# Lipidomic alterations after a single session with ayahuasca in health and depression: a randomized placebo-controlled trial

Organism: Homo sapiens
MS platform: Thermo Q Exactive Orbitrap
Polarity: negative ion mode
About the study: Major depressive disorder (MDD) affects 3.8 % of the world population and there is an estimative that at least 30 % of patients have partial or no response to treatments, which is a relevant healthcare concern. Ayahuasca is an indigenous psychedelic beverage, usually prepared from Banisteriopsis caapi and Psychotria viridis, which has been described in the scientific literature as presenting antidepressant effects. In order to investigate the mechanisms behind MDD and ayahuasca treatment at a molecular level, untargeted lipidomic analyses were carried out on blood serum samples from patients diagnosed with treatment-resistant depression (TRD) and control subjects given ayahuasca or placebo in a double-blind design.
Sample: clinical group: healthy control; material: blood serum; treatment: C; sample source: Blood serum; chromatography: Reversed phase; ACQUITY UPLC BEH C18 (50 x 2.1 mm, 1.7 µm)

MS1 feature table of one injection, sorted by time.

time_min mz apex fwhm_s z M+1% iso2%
8.84 375.2027 1.4e5 6 - - -
8.85 446.2607 2.1e5 27 - - -
8.85 127.0400 1.8e5 5 - - -
8.85 364.9854 1.6e5 20 - - -
8.85 657.3718 1.4e5 14 - - -
8.85 298.1565 1.3e5 7 - - -
8.87 377.0034 2.0e5 27 - - -
8.87 141.0613 1.7e5 105 - - -
8.87 313.2382 1.3e5 4 - - -
8.87 448.9981 1.1e5 10 - - -
8.88 465.5805 4.6e5 27 - - -
8.88 248.0799 2.8e5 8 - - -
8.88 271.2282 1.7e5 30 - - -
8.88 476.9856 1.6e5 11 - - -
8.88 301.1657 1.1e5 4 - - -
8.89 548.2972 2.7e5 10 - - -
8.89 586.3335 2.4e5 59 - - -
8.90 294.1793 1.6e5 11 - - -
8.90 442.2846 1.5e5 9 - - -
8.90 392.9048 1.5e5 6 - - -
8.91 671.2961 3.1e5 33 - - -
8.91 731.4775 2.4e5 35 - - -
8.91 684.5970 2.3e5 7 - - -
8.91 283.1915 1.8e5 86 - - -
8.91 415.2331 1.5e5 6 - - -
8.91 659.5506 1.5e5 5 - - -
8.91 314.9152 1.1e5 12 - - -
8.93 259.1183 2.0e5 7 - - -
8.93 241.1446 1.8e5 7 - - -
8.93 529.2688 1.6e5 8 - - -
8.93 229.1079 1.4e5 22 - - -
8.93 213.1131 1.1e5 5 - - -
8.94 137.0274 4.1e5 20 - - -
8.94 209.9689 1.8e5 13 - - -
8.94 664.3208 1.8e5 12 - - -
8.94 318.9951 1.7e5 12 - - -
8.94 173.1181 1.6e5 17 - - -
8.94 176.9809 1.4e5 20 - - -
8.94 259.1551 1.3e5 13 - - -
8.94 327.2538 1.1e5 10 - - -
8.95 454.2915 3.8e5 24 - - -
8.95 492.2465 2.7e5 49 - - -
8.95 125.0971 2.3e5 30 - - -
8.95 541.3475 2.0e5 9 - - -
8.95 203.9826 1.7e5 29 - - -
8.95 234.1579 1.6e5 25 - - -
8.95 487.2090 1.6e5 5 - - -
8.95 141.0241 1.5e5 6 - - -
8.95 301.0774 1.3e5 12 - - -
8.96 297.2800 3.4e5 65 - - -
8.96 519.3485 2.8e5 12 - - -
8.96 156.9984 2.5e5 12 - - -
8.96 403.2333 1.9e5 7 - - -
8.96 356.9647 1.4e5 14 - - -
8.96 537.4874 1.4e5 12 - - -
8.97 913.5565 2.3e5 12 - - -
8.97 203.0296 2.2e5 16 - - -
8.97 839.5739 2.1e5 8 - - -
8.97 532.2862 1.7e5 5 - - -
8.97 201.0768 1.7e5 12 - - -
8.97 565.2676 1.7e5 7 - - -
8.97 378.0588 1.6e5 11 - - -
8.97 647.5108 1.6e5 11 - - -
8.97 418.3250 1.5e5 5 - - -
8.97 171.0199 1.4e5 4 - - -
8.97 194.9885 1.4e5 7 - - -
8.97 694.3016 1.4e5 5 - - -
8.97 241.1807 1.3e5 5 - - -
8.97 357.1916 1.1e5 9 - - -
8.99 484.2645 2.6e5 14 - - -
8.99 665.3160 2.5e5 4 - - -
8.99 360.0169 2.2e5 9 - - -
8.99 581.5157 1.6e5 7 - - -
8.99 113.0608 1.3e5 12 - - -
8.99 225.1133 1.3e5 5 - - -
8.99 454.9809 1.3e5 7 - - -
8.99 299.1865 1.2e5 9 - - -
8.99 148.9701 1.1e5 9 - - -
8.99 224.0233 1.0e5 6 - - -
9.00 465.0329 4.0e5 20 - - -
9.00 563.2752 3.9e5 12 - - -
9.00 508.4805 2.9e5 15 - - -
9.00 463.3283 2.4e5 23 - - -
9.00 605.2506 1.5e5 12 - - -
9.01 621.2618 2.6e5 12 - - -
9.01 548.2582 2.4e5 16 - - -
9.01 887.5646 2.3e5 6 - - -
9.02 637.3053 2.6e5 27 - - -
9.02 717.4624 1.9e5 7 - - -
9.02 361.0115 1.1e5 9 - - -
9.04 826.5972 2.2e5 4 - - -
9.04 203.0294 2.1e5 7 - - -
9.04 199.1339 2.0e5 65 - - -
9.04 625.2865 1.9e5 22 - - -
9.04 691.3388 1.9e5 14 - - -
9.04 433.3165 1.8e5 7 - - -
9.04 259.1187 1.3e5 7 - - -
9.04 732.4794 1.1e5 4 - - -
9.05 676.2923 3.1e5 32 - - -
9.05 466.2651 2.0e5 8 - - -
9.05 285.2073 1.6e5 8 - - -
9.05 375.2025 1.6e5 5 - - -
9.06 547.2960 4.2e5 25 - - -
9.06 465.5833 4.0e5 4 - - -
9.06 492.2466 2.4e5 6 - - -
9.06 253.2172 2.2e5 16 - - -
9.06 441.0176 1.8e5 4 - - -
9.06 431.2283 1.7e5 15 - - -
9.06 282.2522 1.6e5 12 - - -
9.06 215.1288 1.6e5 6 - - -
9.06 217.0903 1.3e5 4 - - -
9.07 855.5921 3.7e5 6 - - -
9.07 377.0034 2.3e5 11 - - -
9.07 411.3484 1.7e5 9 - - -
9.07 256.9460 1.7e5 8 - - -
9.07 301.1293 1.6e5 9 - - -
9.07 216.0042 1.2e5 6 - - -
9.08 445.2684 2.1e5 9 - - -
9.08 434.8603 1.9e5 15 - - -
9.08 466.5770 1.8e5 24 - - -
9.08 853.5367 1.6e5 10 - - -
9.08 116.0799 1.6e5 9 - - -
9.08 577.5209 1.5e5 6 - - -
9.10 217.0133 4.3e5 139 - - -
9.10 134.8650 1.8e5 6 - - -
9.10 298.2463 1.5e5 10 - - -
9.10 353.3426 1.0e5 4 - - -
9.11 548.2977 2.5e5 20 - - -
9.11 522.2385 2.2e5 20 - - -
9.11 561.3255 1.9e5 15 - - -
9.11 629.3014 1.9e5 4 - - -
9.11 842.5895 1.8e5 5 - - -
9.11 378.9847 1.8e5 15 - - -
9.12 375.2025 2.2e5 5 - - -
9.12 361.1863 1.9e5 5 - - -
9.12 407.1865 1.2e5 11 - - -
9.13 693.2474 3.7e5 33 - - -
9.13 465.5666 2.8e5 11 - - -
9.13 203.0297 2.2e5 30 - - -
9.13 264.9462 2.1e5 20 - - -
9.13 287.0446 1.6e5 51 - - -
9.13 448.2917 1.4e5 7 - - -
9.13 141.0921 1.2e5 7 - - -
9.13 275.1500 1.2e5 7 - - -
9.13 149.0608 1.1e5 6 - - -
9.13 209.0669 1.1e5 6 - - -
9.13 403.1965 1.1e5 3 - - -
9.13 599.2145 9.1e4 4 - - -
9.14 697.3267 4.6e5 48 - - -
9.14 595.2763 4.5e5 25 - - -
9.14 641.2613 4.0e5 30 - - -
9.14 681.3019 2.3e5 34 - - -
9.14 802.2643 1.7e5 12 - - -
9.14 148.9700 1.3e5 7 - - -
9.14 215.1651 1.3e5 15 - - -
9.16 339.3265 3.8e5 33 - - -
9.16 141.0109 2.9e5 6 - - -
9.16 391.3056 2.1e5 10 - - -
9.16 200.1737 1.7e5 9 - - -
9.16 558.3023 1.7e5 11 - - -
9.16 566.3799 1.6e5 13 - - -
9.16 317.1969 1.1e5 7 - - -
9.17 582.3769 2.8e5 13 - - -
9.17 588.3066 2.2e5 13 - - -
9.17 597.2182 1.7e5 28 - - -
9.17 270.2523 1.3e5 14 - - -
9.17 173.1181 1.2e5 9 - - -
9.17 363.0425 1.1e5 12 - - -
9.17 197.3093 1.1e5 12 - - -
9.18 579.5349 2.2e5 12 - - -
9.18 126.9050 1.9e5 23 - - -
9.18 327.2541 1.8e5 7 - - -
9.18 209.0044 1.7e5 6 - - -
9.18 509.3155 1.6e5 15 - - -
9.18 767.2859 1.4e5 7 - - -
9.18 301.0776 1.2e5 7 - - -
9.19 866.5830 2.3e5 22 - - -
9.19 747.3301 2.0e5 9 - - -
9.19 162.0196 1.9e5 46 - - -
9.19 267.2330 1.4e5 10 - - -
9.19 473.2777 1.1e5 8 - - -
9.21 216.9882 1.9e5 27 - - -
9.21 314.9154 1.1e5 9 - - -
9.22 141.0114 2.7e5 12 - - -
9.22 457.9981 1.9e5 12 - - -
9.22 298.1564 1.8e5 28 - - -
9.22 415.1976 1.6e5 10 - - -
9.22 358.9456 1.3e5 7 - - -
9.23 224.9928 1.9e5 27 - - -
9.23 174.9924 1.8e5 42 - - -
9.23 259.1551 1.7e5 16 - - -
9.23 336.9520 1.3e5 4 - - -
9.23 393.1707 1.1e5 5 - - -
9.24 132.8678 2.1e5 57 - - -
9.25 465.5819 3.0e5 12 - - -
9.25 621.2988 2.7e5 45 - - -
9.25 693.3017 2.6e5 12 - - -
9.25 787.5971 2.0e5 13 - - -
9.25 203.9825 2.0e5 15 - - -
9.25 434.8608 1.7e5 12 - - -
9.25 217.0898 1.4e5 6 - - -
9.25 227.1290 1.2e5 25 - - -
9.25 241.1809 1.2e5 12 - - -
9.27 603.3058 3.0e5 6 - - -
9.27 327.1805 2.2e5 23 - - -
9.27 156.9441 2.1e5 19 - - -
9.27 327.1453 1.4e5 5 - - -
9.27 285.2072 1.3e5 9 - - -
9.28 243.1600 2.0e5 33 - - -
9.28 217.1080 1.8e5 61 - - -
9.28 202.9969 1.8e5 59 - - -
9.28 445.2077 1.3e5 7 - - -
9.29 642.5424 2.6e5 9 - - -
9.29 180.0665 1.7e5 35 - - -
9.29 868.6064 1.7e5 7 - - -
9.29 226.1448 1.6e5 11 - - -
9.29 392.9050 1.4e5 8 - - -
9.29 660.3452 1.0e5 5 - - -
9.30 285.2707 1.5e5 6 - - -
9.30 619.3242 1.3e5 3 - - -
9.30 194.9279 1.1e5 7 - - -
9.31 336.9097 1.8e5 12 - - -
9.31 178.0953 1.5e5 4 - - -
9.33 639.5681 3.5e5 13 - - -
9.33 345.1554 1.4e5 51 - - -
9.33 141.0535 8.7e4 5 - - -
9.34 563.2753 1.9e5 4 - - -
9.34 217.0877 1.8e5 66 - - -
9.34 419.2293 1.2e5 5 - - -
9.35 137.0274 4.3e5 17 - - -
9.35 369.3011 1.7e5 20 - - -
9.35 431.0296 1.4e5 6 - - -
9.35 433.3168 1.4e5 11 - - -
9.36 640.2659 2.8e5 41 - - -
9.36 637.3051 1.8e5 20 - - -
9.36 113.0608 1.6e5 15 - - -
9.36 280.9740 1.4e5 23 - - -
9.37 300.2625 1.6e5 12 - - -
9.37 298.2469 1.3e5 6 - - -
9.37 169.0170 1.1e5 6 - - -
9.39 141.0111 2.9e5 21 - - -
9.39 698.3291 2.4e5 32 - - -
9.39 778.5881 2.1e5 9 - - -
9.39 125.0971 1.6e5 5 - - -
9.39 479.3052 1.6e5 25 - - -
9.39 403.1969 1.5e5 49 - - -
9.39 640.5709 1.5e5 12 - - -
9.39 713.2980 1.4e5 5 - - -
9.39 693.3003 1.3e5 4 - - -
9.39 391.3054 1.2e5 8 - - -
9.39 204.0263 1.2e5 3 - - -
9.40 407.2658 1.5e5 17 - - -
9.40 742.2990 1.4e5 10 - - -
9.40 361.1867 1.1e5 7 - - -
9.40 378.9848 1.1e5 7 - - -
9.40 183.0049 9.7e4 4 - - -
9.40 593.3159 9.4e4 7 - - -
9.41 892.6066 2.1e5 33 - - -
9.41 378.0587 1.6e5 20 - - -
9.41 532.9816 1.4e5 7 - - -
9.41 359.2077 1.1e5 9 - - -
9.41 496.3404 1.0e5 11 - - -
9.42 465.5795 2.0e5 20 - - -
9.42 803.2622 1.8e5 28 - - -
9.42 563.2834 1.7e5 33 - - -
9.42 364.9853 1.5e5 9 - - -
9.42 225.1132 1.5e5 12 - - -
9.42 100.9335 1.5e5 14 - - -
9.42 767.2861 1.4e5 17 - - -
9.42 579.5349 1.3e5 12 - - -
9.42 148.9701 1.3e5 29 - - -
9.42 509.3154 9.3e4 4 - - -
9.43 497.3156 3.2e5 25 - - -
9.43 558.3027 1.9e5 7 - - -
9.43 537.3041 1.8e5 7 - - -
9.43 200.9450 1.7e5 25 - - -
9.43 562.2885 1.4e5 9 - - -
9.43 141.0242 1.4e5 15 - - -
9.43 486.3102 1.4e5 16 - - -
9.43 588.3060 1.4e5 5 - - -
9.45 465.0418 2.0e5 14 - - -
9.45 441.0181 1.9e5 54 - - -
9.45 603.3066 1.6e5 36 - - -
9.45 375.1657 1.4e5 8 - - -
9.45 347.1710 1.1e5 13 - - -
9.45 173.0454 1.1e5 12 - - -
9.45 186.1136 1.1e5 19 - - -
9.45 816.5746 1.1e5 8 - - -
9.45 331.1761 1.1e5 4 - - -
9.45 526.3305 1.1e5 6 - - -
9.45 231.0872 9.8e4 5 - - -
9.46 473.3841 3.1e5 5 - - -
9.46 146.0247 2.1e5 30 - - -
9.46 125.0971 1.5e5 4 - - -
9.46 333.1552 1.4e5 17 - - -
9.46 343.1760 1.3e5 20 - - -
9.46 669.2573 1.1e5 7 - - -
9.46 178.1236 1.0e5 7 - - -
9.46 802.2659 1.0e5 4 - - -
9.47 204.0264 1.4e5 29 - - -
9.47 459.2611 1.4e5 15 - - -
9.47 614.9848 1.2e5 5 - - -
9.47 301.9805 1.0e5 4 - - -
9.47 245.9971 1.0e5 9 - - -
9.48 327.2540 1.5e5 12 - - -
9.48 165.0408 1.2e5 6 - - -
9.48 285.2072 1.2e5 13 - - -
9.48 239.0922 1.0e5 5 - - -
9.50 137.0269 3.8e5 4 - - -
9.50 686.5681 1.4e5 13 - - -
9.50 283.1552 9.5e4 9 - - -
9.51 203.9826 2.0e5 9 - - -
9.51 893.6101 1.6e5 16 - - -
9.51 442.9795 1.5e5 56 - - -
9.51 264.9462 1.4e5 38 - - -
9.51 173.0818 1.2e5 23 - - -
9.51 379.2520 1.2e5 14 - - -
9.52 558.3017 1.5e5 12 - - -
9.52 371.1706 1.4e5 9 - - -
9.53 248.0799 1.8e5 7 - - -
9.53 665.5832 1.6e5 7 - - -
9.53 155.1077 1.6e5 8 - - -
9.53 178.0954 1.5e5 7 - - -
9.53 268.9014 1.5e5 4 - - -
9.53 271.2280 1.4e5 9 - - -
9.53 568.3526 1.3e5 12 - - -
9.53 221.9994 1.3e5 22 - - -
9.54 137.0274 3.8e5 7 - - -
9.54 293.8911 1.4e5 20 - - -
9.54 126.9872 1.0e5 7 - - -
9.55 256.9459 1.5e5 22 - - -
9.57 100.9336 1.3e5 26 - - -
9.58 225.1132 1.4e5 27 - - -
9.58 387.3297 1.2e5 9 - - -
9.59 141.0115 2.5e5 20 - - -
9.59 180.0666 1.6e5 43 - - -
9.59 194.9887 1.1e5 14 - - -
9.59 802.2641 9.3e4 7 - - -
9.60 199.1339 1.7e5 22 - - -
9.60 471.2919 1.6e5 17 - - -
9.60 276.9312 1.5e5 30 - - -
9.60 278.0007 1.2e5 12 - - -
9.60 521.2775 8.5e4 7 - - -
9.61 375.1662 1.2e5 4 - - -
9.61 249.1495 1.1e5 9 - - -
9.63 227.1288 1.5e5 13 - - -
9.63 661.3470 1.1e5 9 - - -
9.63 169.0506 7.9e4 8 - - -
9.64 168.0196 1.8e5 61 - - -
9.64 259.1187 1.6e5 46 - - -
9.64 200.1737 1.5e5 15 - - -
9.64 614.9842 1.4e5 8 - - -
9.64 378.9850 1.4e5 29 - - -
9.64 361.0118 1.3e5 20 - - -
9.64 245.9968 1.3e5 5 - - -
9.64 182.9886 1.2e5 14 - - -
9.64 457.2809 1.1e5 7 - - -
9.64 252.9787 1.1e5 6 - - -
9.64 403.2334 1.0e5 4 - - -
9.64 579.5353 9.7e4 8 - - -
9.64 131.0712 8.6e4 4 - - -
9.64 223.0280 8.3e4 6 - - -
9.65 463.3281 1.8e5 35 - - -
9.65 255.1237 1.2e5 7 - - -
9.65 866.5848 1.1e5 6 - - -
9.65 299.1863 1.1e5 14 - - -
9.65 139.0765 1.1e5 7 - - -
9.65 341.1963 9.0e4 8 - - -
9.66 217.0863 1.5e5 6 - - -
9.66 245.1030 1.2e5 20 - - -
9.66 621.0014 1.1e5 13 - - -
9.66 224.0232 9.7e4 9 - - -
9.68 677.2912 1.6e5 7 - - -
9.68 123.9020 1.3e5 22 - - -
9.68 413.2190 1.1e5 7 - - -
9.68 301.9804 9.4e4 7 - - -
9.69 309.0319 1.6e5 7 - - -
9.69 375.2935 1.3e5 24 - - -
9.69 227.0924 1.2e5 4 - - -
9.69 216.9858 1.0e5 23 - - -
9.69 445.2432 9.6e4 7 - - -
9.69 187.1341 9.2e4 16 - - -
9.70 137.0274 3.7e5 6 - - -
9.70 301.1657 1.3e5 12 - - -
9.70 194.9280 1.3e5 19 - - -
9.70 197.9631 1.2e5 22 - - -
9.70 157.0355 8.9e4 7 - - -
9.71 156.9984 1.6e5 19 - - -
9.72 686.5686 1.2e5 9 - - -
9.72 183.0046 1.1e5 4 - - -
9.72 246.9945 9.0e4 6 - - -
9.74 343.1760 1.1e5 12 - - -
9.75 280.9741 1.5e5 5 - - -
9.75 287.9115 1.3e5 36 - - -
9.75 403.2336 1.2e5 9 - - -
9.75 408.8699 1.1e5 8 - - -
9.76 141.0115 2.6e5 17 - - -
9.76 495.3430 2.0e5 7 - - -
9.76 162.0196 1.5e5 9 - - -
9.76 457.9987 1.3e5 33 - - -
